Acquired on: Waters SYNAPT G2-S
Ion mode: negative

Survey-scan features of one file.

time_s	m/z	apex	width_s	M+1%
556	398.884	3.5e2	56	-
556	285.241	3.3e2	32	-
556	283.227	3.0e2	40	-
556	386.858	2.2e2	36	-
556	398.866	2.0e2	36	-
561	396.889	5.6e2	53	-
565	394.889	1.0e3	49	-
565	146.938	6.7e2	76	-
565	328.902	5.6e2	41	-
565	834.753	3.4e2	60	-
565	614.824	2.7e2	48	-
565	477.193	2.3e2	48	-
565	171.946	2.2e2	56	-
565	682.812	1.7e2	36	-
569	326.902	1.5e3	33	-
569	294.830	5.6e2	36	-
569	177.903	5.4e2	52	-
569	250.840	4.2e2	40	-
569	384.862	3.3e2	45	-
569	766.765	3.1e2	56	-
569	284.802	2.7e2	28	-
569	578.784	2.4e2	45	-
573	216.853	1.2e3	36	-
573	206.897	1.1e3	65	-
573	494.822	6.6e2	23	-
573	377.271	6.3e2	49	-
573	782.745	4.1e2	36	-
573	462.878	4.1e2	36	-
573	181.992	3.8e2	56	-
573	348.816	2.7e2	36	-
573	484.792	2.7e2	40	-
573	312.172	2.5e2	48	-
573	275.886	2.4e2	43	-
573	846.646	2.3e2	40	-
573	128.035	2.0e2	23	-
576	342.872	1.5e3	61	16
576	190.928	1.3e3	68	-
576	199.851	8.0e2	28	-
576	358.844	7.0e2	76	-
576	114.934	6.9e2	69	-
576	256.846	5.8e2	28	-
576	478.846	5.5e2	48	-
576	100.926	4.5e2	28	-
576	187.007	4.4e2	81	-
576	338.760	3.4e2	35	-
576	782.734	3.3e2	68	-
576	730.727	3.1e2	43	-
576	311.259	2.7e2	36	-
576	300.811	2.5e2	32	-
576	836.669	2.5e2	41	-
576	688.747	2.4e2	60	-
576	646.854	2.3e2	56	-
576	552.780	2.0e2	36	-
581	410.859	9.9e2	60	-
581	258.915	6.5e2	53	-
581	264.856	5.9e2	36	-
581	395.242	5.5e2	25	-
581	240.928	5.1e2	104	-
581	562.807	4.6e2	53	-
581	176.895	4.3e2	45	-
581	332.842	3.8e2	48	-
581	662.826	3.7e2	45	-
581	254.926	3.1e2	32	-
581	165.979	3.1e2	65	-
581	138.910	2.9e2	56	-
581	280.986	2.7e2	48	-
581	750.787	2.6e2	28	-
581	430.805	2.6e2	33	-
581	400.830	2.5e2	40	-
581	453.923	2.2e2	48	-
581	598.847	1.7e2	41	-
581	746.693	1.4e2	32	-
585	102.957	1.4e3	109	-
585	306.822	1.1e3	60	-
585	442.893	8.4e2	32	-
585	374.905	7.0e2	48	-
585	104.954	5.8e2	69	-
585	630.792	4.1e2	101	-
585	682.800	3.1e2	40	-
585	840.697	2.9e2	64	-
585	207.898	2.8e2	43	-
585	316.874	2.7e2	25	-
585	416.801	2.6e2	48	-
585	500.847	2.4e2	28	-
585	594.754	2.3e2	64	-
585	181.072	2.2e2	104	-
589	431.190	1.2e3	56	38
589	118.927	7.5e2	69	-
589	426.832	7.5e2	60	-
589	341.195	6.5e2	45	-
589	184.915	5.0e2	35	-
589	546.832	4.7e2	48	-
589	798.709	4.5e2	68	-
589	578.866	4.2e2	84	-
589	374.810	3.8e2	48	-
589	772.714	3.1e2	64	-
589	183.013	3.0e2	32	-
589	180.899	2.4e2	68	-
589	448.836	2.2e2	33	-
589	544.822	2.1e2	28	-
593	374.821	4.8e2	53	-
593	510.877	4.8e2	52	-
593	656.883	4.7e2	23	-
593	510.793	4.4e2	45	-
593	312.835	4.4e2	53	-
593	239.835	4.3e2	53	-
593	678.801	4.1e2	45	-
593	652.798	3.1e2	48	-
593	804.730	2.9e2	40	-
593	191.019	2.9e2	68	-
593	680.799	2.5e2	36	-
593	184.864	2.3e2	20	-
593	830.658	2.3e2	64	-
593	720.691	2.2e2	36	-
593	728.717	2.2e2	53	-
598	610.808	6.1e2	35	-
598	578.778	5.6e2	40	-
598	594.839	4.8e2	101	-
598	772.791	4.4e2	28	-
598	348.885	3.9e2	77	-
598	198.864	3.8e2	61	-
598	307.823	3.5e2	45	-
598	246.038	2.6e2	92	-
598	196.869	2.4e2	53	-
598	469.897	2.2e2	45	-
598	338.864	2.1e2	32	-
598	800.716	2.0e2	28	-
598	500.762	1.4e2	36	-
601	200.858	2.0e3	84	-
601	238.835	1.4e3	63	-
601	290.858	5.9e2	48	-
601	433.187	5.5e2	53	-
601	662.739	2.8e2	53	-
601	322.796	2.6e2	40	-
601	846.710	2.4e2	20	-
601	296.889	2.3e2	84	-
605	222.840	9.7e2	56	24
605	170.944	6.2e2	40	-
605	714.752	5.8e2	56	-
605	814.680	2.9e2	25	-
605	804.657	2.2e2	51	-
605	808.665	2.1e2	40	-
605	390.782	2.0e2	31	-
605	516.817	1.9e2	61	-
605	642.761	1.5e2	23	-
609	280.897	4.3e2	68	-
609	134.061	3.5e2	51	-
609	799.722	2.5e2	36	-
609	470.889	1.9e2	44	-
613	244.975	4.2e2	23	-
613	179.055	4.0e2	56	-
613	502.840	1.3e2	21	-
618	178.051	1.2e3	244	-
618	101.934	1.1e3	137	-
618	381.172	7.9e2	13	-
618	568.835	3.3e2	25	-
618	652.779	3.2e2	35	-
618	596.838	2.9e2	31	-
618	364.859	2.7e2	51	-
618	748.785	2.5e2	48	-
618	263.959	2.0e2	36	-
618	353.201	1.9e2	36	-
621	238.814	4.4e2	53	-
621	494.817	4.2e2	84	-
621	271.064	4.1e2	43	-
621	814.770	3.6e2	68	-
621	730.817	2.7e2	107	-
621	144.046	1.5e2	41	-
626	307.194	1.1e3	36	-
626	212.910	7.5e2	40	-
626	407.184	6.3e2	63	-
626	568.821	5.4e2	16	-
626	183.013	2.8e2	52	-
626	254.927	1.8e2	28	-
629	374.905	7.9e2	56	-
629	840.772	4.6e2	51	-
629	220.954	3.4e2	36	-
629	778.724	3.4e2	40	-
629	816.764	2.4e2	23	-
629	846.702	2.1e2	15	-
629	646.762	1.9e2	31	-
629	644.759	1.7e2	44	-
629	183.004	1.6e2	33	-
629	408.849	1.4e2	35	-
629	380.850	1.2e2	64	-
633	145.924	5.7e2	48	-
633	236.960	4.3e2	56	-
633	470.896	2.7e2	84	-
633	804.740	2.7e2	41	-
633	584.792	2.6e2	33	-
633	746.705	2.3e2	20	-
633	806.737	2.2e2	20	-
633	181.072	1.6e2	28	-
637	830.748	3.1e2	25	-
637	308.196	2.7e2	44	-
637	528.849	2.7e2	184	-
637	444.889	2.0e2	48	-
637	296.891	1.9e2	52	-
637	792.764	1.5e2	40	-
637	800.712	1.5e2	67	-
641	201.859	5.4e2	36	-
641	249.962	5.3e2	99	-
641	402.909	3.5e2	28	-
641	584.811	3.0e2	23	-
641	832.748	2.7e2	76	-
641	752.722	2.2e2	48	-
645	337.205	1.2e3	40	21
645	794.705	3.2e2	20	-
645	225.955	3.2e2	81	-
645	168.989	2.0e2	59	-
645	578.784	1.8e2	20	-
645	117.019	1.1e2	43	-
649	600.779	3.3e2	36	-
649	142.929	2.8e2	92	-
649	662.741	2.6e2	41	-
649	275.026	1.8e2	33	-
649	673.858	1.4e2	69	-
654	720.759	2.1e2	40	-
657	333.134	7.0e2	31	-
657	167.033	3.2e2	24	-
657	256.902	1.6e2	72	-
657	172.942	1.6e2	48	-
661	804.730	4.0e2	44	-
661	341.198	3.9e2	31	-
661	668.763	3.2e2	72	-
661	558.805	2.0e2	67	-
661	712.736	1.4e2	41	-
661	780.719	1.2e2	36	-
665	237.944	4.5e2	44	-
665	154.947	3.3e2	120	-
665	830.740	3.1e2	59	-
665	622.839	3.0e2	33	-
665	789.768	2.4e2	48	-
665	469.896	2.0e2	33	-
665	206.988	2.0e2	28	-
665	698.782	1.9e2	28	-
665	570.819	1.7e2	48	-
669	128.928	5.2e2	211	-
669	696.769	2.2e2	31	-
669	490.812	2.2e2	104	-
673	772.785	6.6e2	84	-
673	418.878	2.3e2	51	-
673	773.801	1.7e2	23	-
677	141.924	5.6e2	84	-
677	626.785	4.9e2	16	-
677	365.139	2.8e2	87	-
677	834.756	1.8e2	40	74
682	558.799	4.4e2	191	-
682	296.872	3.5e2	72	-
682	502.843	2.4e2	23	-
682	512.877	2.4e2	41	-
682	842.705	2.2e2	36	-
685	638.811	2.9e2	69	-
685	712.748	2.5e2	79	-
685	602.780	2.0e2	31	-
685	181.072	1.7e2	36	-
685	386.934	1.6e2	48	-
685	799.719	1.4e2	36	-
685	353.200	1.0e2	44	-
688	165.041	2.4e2	64	-
688	486.873	2.3e2	28	-
688	605.873	2.3e2	59	-
688	299.150	2.2e2	41	-
688	752.731	1.8e2	48	-
688	393.170	9.1e1	28	-
693	271.065	3.5e2	20	-
693	213.038	1.8e2	28	-
697	848.725	3.7e2	33	-
697	516.819	3.5e2	76	-
697	808.830	2.9e2	33	-
697	690.828	2.5e2	131	-
697	266.931	2.2e2	67	-
697	796.709	2.1e2	84	-
697	714.750	2.0e2	36	-
697	358.846	1.9e2	72	-
697	117.056	1.5e2	33	-
701	696.775	2.7e2	67	-
701	712.738	2.0e2	16	-
701	448.835	1.5e2	31	-
701	790.754	1.5e2	24	-
705	748.788	2.7e2	41	-
705	237.034	1.8e2	56	-
709	830.748	4.4e2	97	-
709	518.814	3.7e2	44	-
709	418.875	3.6e2	48	-
709	788.742	3.5e2	28	-
709	526.858	3.2e2	28	-
709	794.709	3.2e2	123	-
709	622.839	2.9e2	48	-
709	537.887	2.6e2	76	-
709	474.844	2.6e2	28	-
709	805.734	2.4e2	28	-
713	137.024	1.8e2	131	-
713	843.706	1.6e2	48	-
713	780.723	1.5e2	28	-
716	710.742	3.5e2	44	-
716	600.774	1.8e2	51	-
716	222.983	1.7e2	20	-
716	730.814	1.4e2	16	-
716	376.946	1.3e2	28	-
721	325.178	3.6e2	31	-
721	621.845	2.6e2	77	-
721	453.924	2.2e2	91	-
721	644.762	2.0e2	44	-
721	822.749	1.8e2	44	-
721	824.702	1.8e2	51	-
721	747.787	1.8e2	24	-
725	280.909	5.2e2	40	-
725	820.703	2.8e2	28	-
725	491.356	2.4e2	72	-
725	224.998	2.1e2	24	-
725	538.877	2.1e2	33	-
725	492.813	2.0e2	100	-
725	670.763	2.0e2	123	-
725	177.902	1.5e2	36	-
725	206.988	1.2e2	16	-
729	213.015	7.7e2	147	-
729	187.098	4.2e2	36	-
729	341.002	3.0e2	43	-
729	266.934	2.7e2	59	-
729	476.835	2.5e2	88	-
729	346.959	2.0e2	44	-
729	201.858	1.6e2	31	-
729	327.125	1.4e2	28	-
733	333.924	3.8e2	28	-
733	402.905	3.6e2	28	-
733	233.972	2.9e2	76	-
733	700.717	2.5e2	33	-
733	490.817	2.2e2	21	-
733	600.786	1.9e2	48	-
733	769.784	1.5e2	40	-
733	810.753	1.4e2	20	-
733	312.865	1.2e2	44	-
733	826.794	1.2e2	21	-
737	254.904	5.0e2	15	-
737	752.717	2.9e2	59	-
737	816.773	2.9e2	56	-
737	246.037	2.9e2	36	-
737	757.818	2.7e2	20	-
737	836.688	1.9e2	36	-
737	168.989	1.8e2	36	-
737	808.825	1.7e2	36	-
737	849.765	1.4e2	31	-
737	258.915	1.2e2	31	-
741	432.858	4.8e2	40	-
741	764.753	3.6e2	36	-
741	350.893	2.7e2	76	-
741	684.747	1.5e2	24	-
741	837.763	1.2e2	20	-
744	206.896	2.4e2	28	-
744	448.822	2.2e2	20	-
744	705.813	1.8e2	48	-
744	311.201	1.6e2	64	-
744	501.843	1.3e2	44	-
749	402.909	3.9e2	51	-
752	381.229	7.0e2	31	-
752	240.928	6.2e2	76	-
752	790.755	4.9e2	28	-
752	364.868	4.5e2	48	-
752	334.920	4.4e2	40	-
752	181.992	2.7e2	40	-
752	213.037	2.7e2	79	-
752	277.065	1.8e2	61	-
752	114.990	1.8e2	35	-
757	280.906	5.5e2	56	-
757	738.747	3.4e2	51	-
757	832.752	3.3e2	41	-
757	805.746	2.8e2	43	-
757	560.799	2.6e2	89	-
757	360.973	2.4e2	52	-
757	578.865	2.1e2	25	-
757	728.718	2.0e2	76	-
757	485.877	1.8e2	16	-
761	806.733	4.0e2	35	-
761	824.810	3.9e2	44	-
761	418.875	3.4e2	28	-
761	154.946	3.3e2	36	-
761	187.005	3.2e2	23	-
761	128.035	2.7e2	48	-
761	444.887	2.2e2	36	-
761	327.125	1.6e2	28	-
765	432.854	8.1e2	72	-
765	138.019	3.5e2	79	-
765	376.946	2.2e2	40	-
765	616.750	1.7e2	33	-
765	182.920	1.7e2	48	-
765	137.891	1.6e2	48	-
769	321.172	1.1e3	28	-
769	196.024	4.7e2	48	-
769	338.866	4.5e2	56	-
769	538.881	4.3e2	25	-
769	142.996	4.1e2	89	-
769	490.814	3.7e2	53	-
769	167.035	1.7e2	40	-
769	758.805	1.7e2	20	-
772	157.012	6.0e2	151	-
772	121.029	4.1e2	48	-
772	179.057	3.1e2	72	-
777	220.955	4.0e2	69	-
777	848.712	3.5e2	48	-
